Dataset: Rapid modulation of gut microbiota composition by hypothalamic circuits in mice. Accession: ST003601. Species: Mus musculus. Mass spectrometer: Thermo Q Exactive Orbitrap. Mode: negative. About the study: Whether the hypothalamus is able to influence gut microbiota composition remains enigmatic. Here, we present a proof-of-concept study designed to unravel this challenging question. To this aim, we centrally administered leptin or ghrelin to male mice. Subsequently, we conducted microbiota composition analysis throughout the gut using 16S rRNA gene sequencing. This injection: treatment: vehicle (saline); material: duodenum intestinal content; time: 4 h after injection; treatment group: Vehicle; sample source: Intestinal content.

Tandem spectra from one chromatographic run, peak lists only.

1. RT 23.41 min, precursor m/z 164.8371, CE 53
164.837 100
96.961 27
91.993 30
91.988 17
78.959 26

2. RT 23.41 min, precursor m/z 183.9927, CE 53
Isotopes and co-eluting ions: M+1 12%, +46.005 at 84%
118.103 9
113.991 21
112.987 10
69.999 41
68.996 100
68.881 9
63.012 8
57.976 10

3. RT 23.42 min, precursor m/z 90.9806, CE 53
54.688 100

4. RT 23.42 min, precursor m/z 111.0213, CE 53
111.022 100
78.960 59
69.499 36

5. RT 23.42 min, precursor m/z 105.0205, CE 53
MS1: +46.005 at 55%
59.014 100
51.404 8

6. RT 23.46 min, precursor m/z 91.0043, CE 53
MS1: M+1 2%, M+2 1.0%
66.835 100
59.311 69
52.458 68

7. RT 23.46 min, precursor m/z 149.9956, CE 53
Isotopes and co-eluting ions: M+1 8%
135.113 93
118.415 78
110.298 100
91.990 100
84.745 82
80.520 91
62.293 85
53.632 90

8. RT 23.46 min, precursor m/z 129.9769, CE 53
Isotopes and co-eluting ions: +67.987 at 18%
102.328 3
61.988 100

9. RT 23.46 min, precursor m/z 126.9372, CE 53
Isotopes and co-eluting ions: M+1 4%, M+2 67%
82.947 100
63.496 11
56.228 10
54.517 11

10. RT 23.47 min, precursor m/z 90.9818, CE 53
87.910 100
69.140 93

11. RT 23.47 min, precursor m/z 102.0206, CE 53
88.823 97
79.233 76
68.379 100
54.744 83

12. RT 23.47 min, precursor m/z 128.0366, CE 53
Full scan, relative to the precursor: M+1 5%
118.843 17
111.021 17
102.107 19
84.944 100

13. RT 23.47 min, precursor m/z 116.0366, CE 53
103.916 60
91.992 100
87.453 53
69.876 62
64.424 45

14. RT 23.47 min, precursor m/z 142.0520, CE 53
137.984 72
91.990 100
62.352 66
59.153 64
54.805 57

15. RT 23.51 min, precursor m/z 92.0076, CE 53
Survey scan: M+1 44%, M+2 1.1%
84.891 81
83.516 98
71.500 75
67.132 100
65.008 80
53.536 67

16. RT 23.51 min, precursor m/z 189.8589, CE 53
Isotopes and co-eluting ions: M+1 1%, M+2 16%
189.859 5
161.877 39
143.866 60
61.988 100

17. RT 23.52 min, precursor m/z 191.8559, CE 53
173.170 8
163.875 20
151.141 7
145.864 56
61.988 100

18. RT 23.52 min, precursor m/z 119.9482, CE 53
71.188 4
61.988 100
50.935 4

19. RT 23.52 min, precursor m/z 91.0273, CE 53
86.718 100
84.407 79
79.377 74
56.855 81
55.697 81
54.830 72
53.801 67
53.214 81

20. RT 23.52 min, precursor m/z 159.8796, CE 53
159.880 69
141.870 81
96.190 20
78.648 17
61.988 100
60.363 17

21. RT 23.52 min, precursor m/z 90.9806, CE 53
88.024 91
85.219 84
74.914 100
57.051 76

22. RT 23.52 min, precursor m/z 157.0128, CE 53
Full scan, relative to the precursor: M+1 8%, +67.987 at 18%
136.934 21
113.979 22
91.991 33
89.025 100
85.890 20
52.921 18

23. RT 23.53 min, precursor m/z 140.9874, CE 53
121.133 97
117.833 92
110.878 96
102.502 100
90.730 83
80.600 89
50.165 74

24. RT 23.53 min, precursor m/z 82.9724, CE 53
76.926 84
71.904 100
62.057 88

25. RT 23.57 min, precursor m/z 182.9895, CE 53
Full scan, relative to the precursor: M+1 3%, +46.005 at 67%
112.987 24
68.996 100

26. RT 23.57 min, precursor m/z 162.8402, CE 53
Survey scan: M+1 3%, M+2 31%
162.841 100
143.929 5
91.991 6
61.988 15

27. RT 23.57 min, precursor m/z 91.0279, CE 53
66.788 89
59.977 92
58.210 100

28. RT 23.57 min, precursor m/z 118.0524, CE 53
101.971 64
97.681 60
91.989 57
74.271 52
74.025 100
59.782 47
58.213 52
57.778 49
55.418 49
54.611 49
52.813 55

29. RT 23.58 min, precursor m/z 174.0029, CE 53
158.960 7
128.036 12
91.992 8
61.988 100
60.082 6

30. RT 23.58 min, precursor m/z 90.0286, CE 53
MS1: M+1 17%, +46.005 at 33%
90.028 100
87.914 74
68.635 65
58.915 65
